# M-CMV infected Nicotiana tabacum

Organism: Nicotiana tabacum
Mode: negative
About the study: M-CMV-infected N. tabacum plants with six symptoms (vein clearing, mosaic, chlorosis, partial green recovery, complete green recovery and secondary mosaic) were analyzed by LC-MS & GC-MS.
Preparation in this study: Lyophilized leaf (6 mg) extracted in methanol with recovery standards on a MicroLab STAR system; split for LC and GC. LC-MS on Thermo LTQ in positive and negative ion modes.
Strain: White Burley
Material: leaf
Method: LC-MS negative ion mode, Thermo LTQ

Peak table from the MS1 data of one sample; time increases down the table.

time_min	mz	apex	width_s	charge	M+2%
1.83	429.2	5.5e2	3	-	-
1.84	451.8	6.6e2	4	-	-
1.84	379.2	5.1e2	7	-	-
1.85	206.2	1.4e3	4	-	-
1.85	381.1	1.4e3	2	-	-
1.85	386.9	1.1e3	5	-	-
1.85	319.7	5.5e2	15	-	-
1.86	311.2	2.3e3	2	1	-
1.87	361.2	9.0e2	3	1	-
1.88	433.1	2.7e3	4	1	-
1.88	509.3	1.8e3	2	1	16
1.88	329.2	1.7e3	2	-	-
1.88	285.0	1.6e3	2	-	-
1.88	405.1	1.5e3	2	1	23
1.89	345.1	1.8e3	3	-	-
1.89	314.3	5.2e2	6	-	-
1.90	403.1	1.5e3	4	-	-
1.90	142.1	1.2e3	8	-	-
1.91	256.2	2.8e3	3	-	-
1.91	315.0	2.4e3	4	1	-
1.91	279.1	2.2e3	2	-	-
1.91	218.1	2.1e3	2	-	-
1.91	452.2	2.0e3	2	-	-
1.91	230.1	1.9e3	3	-	-
1.91	358.2	1.8e3	3	-	-
1.91	242.1	1.4e3	4	-	-
1.91	240.1	1.3e3	2	-	-
1.91	359.2	1.2e3	3	-	-
1.91	382.2	1.1e3	2	-	-
1.91	278.5	1.1e3	2	-	-
1.91	304.1	9.4e2	4	-	-
1.91	290.0	9.4e2	2	-	-
1.91	383.2	9.2e2	2	-	-
1.91	384.3	8.8e2	2	-	-
1.91	385.2	8.3e2	2	-	-
1.91	274.1	7.3e2	2	-	-
1.91	303.0	6.7e2	4	-	-
1.91	365.3	5.8e2	2	-	-
1.91	450.1	5.6e2	5	-	-
1.91	263.2	5.6e2	3	-	-
1.91	554.4	5.5e2	2	-	-
1.91	409.0	5.0e2	4	-	-
1.92	307.2	4.5e3	2	1	-
1.92	249.1	2.0e3	3	-	-
1.92	315.2	1.4e3	4	1	-
1.92	289.1	1.2e3	2	-	-
1.92	217.0	1.2e3	2	-	-
1.92	265.2	1.2e3	2	-	-
1.92	244.1	1.1e3	3	-	-
1.92	341.3	8.7e2	3	-	-
1.92	257.1	8.6e2	5	-	-
1.92	216.1	8.1e2	2	-	-
1.92	553.3	7.9e2	2	-	-
1.92	443.0	7.6e2	4	-	-
1.92	352.2	7.2e2	2	-	-
1.92	356.2	6.1e2	2	-	-
1.92	334.0	5.9e2	3	-	-
1.92	366.3	5.1e2	3	-	-
1.93	355.1	1.2e3	2	-	-
1.93	306.1	6.5e2	3	-	-
1.94	270.2	4.0e3	2	-	-
1.94	90.2	2.6e3	3	-	-
1.94	333.1	1.5e3	3	-	-
1.94	353.2	1.3e3	2	1	-
1.94	236.1	1.2e3	4	-	-
1.94	551.2	1.1e3	3	-	-
1.94	258.2	8.5e2	5	-	-
1.94	387.3	8.4e2	2	-	-
1.94	326.2	6.1e2	3	-	-
1.95	222.1	1.7e3	5	-	-
1.95	247.2	1.3e3	2	-	-
1.95	386.2	9.0e2	3	-	-
1.95	208.0	6.6e2	8	-	-
1.95	282.0	5.6e2	4	-	-
1.97	515.2	1.8e3	3	-	-
1.97	335.2	8.9e2	3	-	-
1.97	317.9	7.8e2	4	-	-
1.97	369.1	7.5e2	4	-	-
1.97	419.2	7.3e2	4	-	-
1.98	327.2	4.8e3	2	1	18
1.98	265.2	2.2e3	3	-	-
1.98	331.1	1.4e3	2	-	-
1.98	328.1	7.7e2	4	-	-
1.99	251.0	1.6e3	7	-	-
1.99	266.1	1.3e3	2	-	-
1.99	399.2	9.7e2	3	-	-
1.99	504.2	1.4e3	3	-	-
1.99	377.3	7.9e2	3	-	-
1.99	292.7	5.0e2	6	-	-
2.00	506.4	1.0e3	2	-	-
2.00	278.3	9.5e2	10	-	-
2.00	516.3	5.2e2	4	-	-
2.01	241.2	2.9e3	3	-	-
2.01	481.2	1.2e3	2	1	-
2.01	401.2	1.1e3	3	-	-
2.01	295.0	8.0e2	3	-	-
2.01	324.1	6.1e2	4	-	-
2.02	403.2	1.0e3	6	-	-
2.02	441.3	5.4e2	3	-	-
2.03	345.1	8.3e2	3	-	-
2.03	436.2	7.8e2	3	-	-
2.03	324.7	5.8e2	6	-	-
2.03	371.1	5.2e2	7	-	-
2.04	317.5	5.2e2	11	-	-
2.05	192.2	1.2e3	26	-	-
2.05	372.2	6.3e2	4	-	-
2.05	489.2	5.2e2	4	-	-
2.05	504.2	1.8e3	2	1	-
2.05	236.2	1.2e3	6	-	-
2.06	382.2	2.9e3	3	1	-
2.06	407.2	1.2e3	2	1	-
2.06	453.9	8.8e2	3	-	-
2.06	156.2	7.5e2	10	-	-
2.06	292.3	5.1e2	4	-	-
2.07	449.2	3.1e3	3	1	11
2.07	224.0	1.3e3	3	-	-
2.07	582.3	5.9e2	3	-	-
2.07	388.2	5.4e2	16	-	-
2.08	90.2	2.9e3	15	-	-
2.08	132.1	2.8e3	62	-	-
2.08	499.2	5.8e2	4	-	-
2.08	293.0	5.1e2	4	-	-
2.09	294.0	1.2e3	3	-	-
2.09	648.4	9.0e2	3	1	-
2.09	411.1	8.5e2	3	-	-
2.10	506.1	7.5e2	3	-	-
2.10	366.2	5.3e2	5	-	-
2.10	182.1	2.4e3	8	-	-
2.10	250.6	2.1e3	4	-	-
2.10	289.2	1.7e3	3	-	-
2.10	544.0	1.2e3	2	1	-
2.10	337.1	1.2e3	3	-	-
2.10	266.1	8.1e2	3	-	-
2.10	315.0	8.0e2	7	-	-
2.10	359.2	7.8e2	3	-	-
2.11	592.3	7.7e2	2	1	-
2.12	267.1	8.0e2	10	-	-
2.12	388.9	7.6e2	5	-	-
2.13	160.2	1.1e3	16	-	-
2.13	401.3	1.1e3	3	1	-
2.13	314.3	6.3e2	11	-	-
2.14	595.3	8.4e2	2	1	-
2.14	509.1	6.1e2	3	1	-
2.15	188.1	2.5e3	3	-	-
2.15	349.2	9.5e2	3	1	-
2.15	471.2	5.7e2	2	-	-
2.15	313.2	5.2e2	2	-	-
2.15	529.2	3.2e3	3	1	21
2.15	231.2	2.2e3	4	-	-
2.15	331.1	2.1e3	2	1	-
2.15	230.2	1.7e3	3	-	-
2.15	879.4	9.4e2	2	-	-
2.15	272.2	9.1e2	3	-	-
2.15	202.2	7.5e2	7	-	-
2.15	330.3	6.2e2	3	-	-
2.15	452.0	6.2e2	2	-	-
2.15	301.1	5.7e2	14	-	-
2.15	493.2	5.6e2	2	1	-
2.15	262.1	5.5e2	3	-	-
2.15	384.1	5.5e2	5	-	-
2.16	258.2	4.1e3	2	1	-
2.16	859.4	2.3e3	3	-	-
2.16	271.2	2.0e3	2	-	-
2.16	895.4	1.7e3	2	1	-
2.16	248.2	1.5e3	4	-	-
2.16	381.3	1.1e3	2	-	-
2.16	264.2	1.1e3	7	-	-
2.16	309.0	9.4e2	2	1	-
2.16	224.2	9.4e2	2	-	-
2.16	621.4	9.0e2	3	-	-
2.16	395.3	8.7e2	2	-	-
2.16	263.1	8.3e2	4	-	-
2.16	516.6	8.3e2	4	-	-
2.16	333.2	7.6e2	2	-	-
2.16	311.2	6.8e2	11	-	-
2.16	382.3	6.4e2	2	-	-
2.16	291.4	6.3e2	2	-	-
2.16	388.4	6.2e2	6	-	-
2.16	447.3	6.1e2	2	-	-
2.16	478.2	5.8e2	3	-	-
2.16	564.3	5.5e2	4	-	-
2.16	306.2	5.4e2	5	-	-
2.16	497.3	5.3e2	4	-	-
2.17	663.5	3.9e3	2	-	-
2.17	647.5	3.8e3	2	-	-
2.17	292.1	3.4e3	2	-	-
2.17	244.1	3.2e3	2	-	-
2.17	438.3	3.2e3	2	-	-
2.17	302.1	2.8e3	3	-	-
2.17	623.5	2.1e3	2	-	-
2.17	307.9	2.0e3	2	-	-
2.17	201.2	1.8e3	6	-	-
2.17	222.1	1.8e3	4	-	-
2.17	246.1	1.6e3	3	-	-
2.17	279.3	1.4e3	3	-	-
2.17	872.6	1.3e3	3	-	-
2.17	321.3	9.2e2	4	-	-
2.17	446.3	9.0e2	3	-	-
2.17	322.1	7.9e2	4	-	-
2.17	405.3	7.7e2	2	-	-
2.17	668.4	7.5e2	2	-	-
2.17	383.7	7.4e2	5	-	-
2.17	140.1	7.1e2	50	-	-
2.17	266.1	6.8e2	5	-	-
2.17	465.4	5.1e2	3	-	-
2.18	624.9	2.7e3	3	-	-
2.18	251.1	1.7e3	11	-	-
2.18	293.2	1.4e3	3	-	-
2.18	361.3	8.6e2	2	-	-
2.18	324.2	8.6e2	2	-	-
2.18	517.0	8.5e2	2	-	-
2.18	369.3	7.5e2	5	-	-
2.18	370.7	7.1e2	3	-	-
2.18	472.3	6.2e2	6	-	-
2.18	662.2	5.6e2	5	-	-
2.18	551.3	5.3e2	6	-	-
2.18	412.1	1.7e3	2	1	-
2.18	411.3	1.4e3	1	-	-
2.18	451.3	1.3e3	3	-	-
2.18	307.1	1.1e3	4	-	-
2.18	396.3	9.1e2	2	-	-
2.18	339.5	5.4e2	3	-	-
2.18	434.3	5.2e2	2	-	-
2.19	386.3	2.5e3	2	-	-
2.19	335.1	7.2e2	2	-	-
2.19	288.3	7.1e2	2	-	-
2.19	373.1	6.7e2	4	-	-
2.19	265.2	5.5e2	5	-	-
2.20	289.0	3.6e3	2	1	-
2.20	265.0	6.8e2	4	-	-
2.21	423.1	2.4e3	2	1	-
2.22	357.1	7.4e2	8	-	-
2.22	377.0	5.0e2	3	-	-
2.22	247.1	4.3e3	2	-	-
2.22	160.2	8.2e2	3	-	-
2.22	605.0	5.0e2	4	-	-
2.23	411.2	1.2e3	2	-	-
2.24	245.1	2.3e3	2	-	-
2.24	288.9	2.0e3	3	-	-
2.24	365.2	7.9e2	3	-	-
2.24	449.3	7.1e2	3	-	-
2.24	400.4	5.0e2	6	-	-
2.25	268.1	1.1e3	2	-	-
2.25	263.1	9.1e2	2	-	-
2.25	389.3	6.2e2	8	-	-
2.25	314.2	5.9e2	6	-	-
2.26	250.7	1.6e3	7	-	-
2.26	238.1	5.9e2	6	-	-
2.27	461.3	1.5e3	2	1	27
2.27	417.3	1.4e3	3	-	-
2.27	317.1	6.5e2	6	-	-
2.27	360.1	6.2e2	2	-	-
2.27	252.1	5.8e2	4	-	-
2.28	337.2	2.0e3	5	1	-
2.28	314.9	1.4e3	2	-	-
2.28	206.3	1.2e3	10	-	-
2.28	270.2	1.1e3	3	-	-
2.28	363.3	6.4e2	4	-	-
2.28	406.2	6.3e2	4	-	-
2.28	319.5	6.1e2	6	-	-
2.28	337.1	2.9e3	4	1	-
2.28	431.2	2.0e3	2	1	-
2.28	407.3	1.8e3	2	1	-
2.28	350.2	1.7e3	2	-	-
2.28	390.2	1.5e3	2	-	-
2.28	414.1	1.2e3	2	-	-
2.28	218.1	9.5e2	2	-	-
2.28	388.3	6.2e2	6	-	-
2.28	467.5	4.9e2	4	-	-
2.29	385.2	2.2e3	2	-	-
2.29	367.3	8.7e2	5	-	-
2.29	415.1	7.2e2	3	-	-
2.30	336.2	9.7e2	3	-	-
2.30	455.3	6.0e2	3	-	-
2.30	372.9	5.5e2	4	-	-
2.30	330.2	5.3e2	9	-	-
2.31	215.1	2.3e3	3	1	-
2.31	592.1	1.1e3	3	-	-
2.32	393.2	2.1e3	2	1	-
2.32	343.2	6.6e2	3	-	-
2.33	289.3	7.0e2	3	-	-
2.33	629.3	5.7e2	5	1	-
2.33	784.3	1.4e3	2	1	-
2.33	462.2	1.2e3	4	1	-
2.33	333.2	7.1e2	3	-	-
2.34	349.2	3.5e3	2	-	-
2.34	417.3	1.5e3	3	1	-
2.34	265.1	1.2e3	3	-	-
2.34	361.2	8.8e2	3	-	-
2.34	416.3	6.5e2	4	-	-
2.34	479.2	6.3e2	4	-	-
2.34	605.2	6.2e2	2	-	-
2.34	329.0	5.6e2	8	-	-
2.34	683.7	5.3e2	9	-	-
2.34	259.1	5.1e2	6	-	-
2.34	454.2	5.0e2	11	-	-
2.34	272.3	5.0e2	5	-	-
2.35	444.4	5.9e2	5	-	-
2.35	251.3	5.4e2	4	-	-
2.36	450.2	3.4e3	2	1	-
2.36	458.3	9.3e2	3	-	-
2.37	548.1	6.9e2	2	1	-
2.38	162.1	1.3e3	58	-	-
2.38	390.1	1.1e3	4	-	-
2.38	356.2	1.0e3	2	-	-
2.38	471.2	7.5e2	3	-	-
2.39	431.1	2.2e3	2	-	-
2.39	367.3	2.1e3	3	-	-
2.39	414.1	1.3e3	2	-	-
2.39	419.2	1.2e3	2	1	-
2.39	406.2	1.1e3	2	-	-
2.39	391.1	8.6e2	4	-	-
2.39	404.3	8.3e2	5	-	-
2.39	405.1	7.8e2	5	-	-
2.39	372.1	6.9e2	2	-	-
2.39	446.2	6.5e2	5	-	-
2.40	323.0	2.0e3	3	1	-
2.40	386.1	1.4e3	2	-	-
2.40	345.0	6.3e2	6	-	-
2.40	467.1	5.9e2	4	-	-
2.40	371.2	5.8e2	3	-	-
2.41	163.1	4.5e3	46	-	-
2.41	362.2	9.5e2	2	-	-
2.41	321.1	9.4e2	3	-	-
2.41	359.2	8.0e2	3	-	-
2.41	398.1	5.9e2	6	-	-
2.41	322.3	5.7e2	6	-	-
2.41	389.2	4.9e2	2	-	-
2.42	383.2	6.0e2	4	-	-
2.42	524.3	5.2e2	10	-	-
2.43	486.2	2.8e3	3	1	-
2.43	433.2	1.1e3	3	-	-
2.43	441.2	7.7e2	2	-	-
2.43	307.2	7.4e2	3	-	-
2.43	444.8	5.1e2	3	-	-
2.44	436.2	6.7e2	6	-	-
2.44	409.3	5.9e2	6	-	-
2.45	238.8	3.3e3	3	-	-
2.45	311.1	5.8e2	6	-	-
2.46	421.1	4.8e3	2	1	-
2.46	236.2	1.6e3	5	-	-
2.46	241.2	1.2e3	37	-	-
2.46	537.3	7.4e2	3	1	-
2.46	344.3	6.6e2	5	-	-
2.46	272.9	6.3e2	6	-	-
2.46	343.1	6.2e2	3	-	-
2.46	263.1	5.6e2	3	-	-
2.46	334.8	5.1e2	3	-	-
2.47	515.2	1.5e3	4	1	-
2.47	298.1	1.1e3	3	-	-
2.47	306.2	5.3e2	6	-	-
2.48	274.2	3.0e3	2	1	-
2.48	515.0	1.7e3	5	1	-
2.48	372.6	7.5e2	3	-	-
2.48	361.4	7.5e2	3	-	-
2.48	327.2	6.9e2	3	-	-
2.48	533.2	5.5e2	2	-	-
2.48	284.2	2.1e3	3	-	-
2.48	222.8	2.1e3	10	-	-
2.48	431.2	8.8e2	4	-	-
2.48	397.2	7.0e2	4	-	-
2.48	375.1	6.4e2	3	-	-
2.49	391.1	8.7e2	4	-	-
2.49	373.2	7.8e2	4	-	-
2.49	388.8	7.0e2	4	-	-
2.49	386.4	5.6e2	6	-	-
2.50	417.3	2.0e3	2	1	-
2.50	111.2	1.8e3	11	-	-
2.50	416.3	7.6e2	4	-	-
2.51	430.2	8.8e2	2	-	-
2.51	517.4	5.3e2	6	-	-
2.52	521.3	2.3e3	4	1	-
2.52	294.2	6.0e2	3	-	-
2.52	394.3	5.0e2	12	-	-
2.53	191.0	2.7e3	3	-	-
2.53	356.2	9.8e2	4	-	-
2.54	314.4	6.7e2	7	-	-
2.54	344.2	5.9e2	5	-	-
2.55	367.1	3.6e3	2	1	-
2.55	206.3	1.8e3	9	-	-
2.55	433.2	1.6e3	3	1	-
2.55	397.2	1.6e3	2	-	-
2.55	261.1	1.2e3	5	-	-
2.56	361.1	1.6e3	2	-	-
2.56	714.4	1.1e3	2	-	-
2.56	400.4	7.2e2	2	-	-
2.56	258.4	5.3e2	2	-	-
2.57	125.1	4.3e3	3	-	-
2.57	365.3	1.7e3	3	-	-
2.57	357.4	1.3e3	5	1	-
2.57	238.0	5.0e2	8	-	-
2.58	320.2	1.1e3	4	-	-
2.58	357.1	9.9e2	4	-	-
2.58	488.6	6.0e2	4	-	-
2.58	475.2	5.6e2	3	-	-
2.58	372.5	5.5e2	3	-	-
2.59	499.3	1.2e3	3	-	-
2.59	419.3	8.3e2	5	-	-
2.59	403.1	7.9e2	3	-	-
2.60	405.2	3.2e3	3	1	-
